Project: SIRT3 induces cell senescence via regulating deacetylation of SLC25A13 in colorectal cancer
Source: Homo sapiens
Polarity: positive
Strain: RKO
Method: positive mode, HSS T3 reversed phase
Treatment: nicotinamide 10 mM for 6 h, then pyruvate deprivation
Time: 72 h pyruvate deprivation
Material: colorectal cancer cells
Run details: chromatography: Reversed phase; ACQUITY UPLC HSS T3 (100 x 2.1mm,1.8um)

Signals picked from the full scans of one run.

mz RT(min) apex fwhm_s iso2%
245.173 12.36 6.6e5 5 -
313.272 12.36 6.3e5 5 -
501.374 12.36 6.3e5 4 -
821.618 12.36 4.0e5 10 -
739.506 12.36 3.7e5 26 -
383.329 12.36 3.0e5 5 -
136.021 12.38 2.0e6 83 -
476.272 12.38 1.4e6 8 -
767.573 12.38 1.2e6 36 -
275.121 12.38 5.0e5 8 -
814.565 12.38 4.9e5 5 -
176.143 12.38 4.8e5 14 -
279.230 12.38 4.7e5 3 -
727.540 12.38 4.5e5 26 -
83.836 12.38 3.7e5 4 -
82.951 12.38 3.4e5 8 -
765.557 12.38 3.4e5 5 -
570.336 12.39 1.9e6 5 -
339.287 12.40 1.6e6 9 -
450.295 12.40 6.5e5 5 -
368.314 12.40 5.7e5 14 -
366.321 12.40 5.2e5 9 -
162.110 12.40 5.1e5 13 -
295.635 12.40 4.3e5 8 -
258.241 12.42 2.0e6 7 -
444.306 12.42 1.9e6 3 -
133.075 12.42 1.3e6 67 -
502.288 12.42 1.2e6 8 -
328.319 12.42 1.1e6 5 -
370.330 12.43 2.7e6 8 -
352.228 12.43 1.1e6 5 -
90.008 12.43 6.9e5 4 -
90.091 12.43 4.4e5 24 -
101.071 12.43 4.3e5 4 -
332.293 12.45 7.4e5 8 -
383.202 12.46 3.7e6 4 -
394.327 12.46 1.8e6 4 -
147.097 12.46 6.7e5 35 -
109.076 12.46 4.1e5 14 -
124.091 12.46 4.1e5 16 -
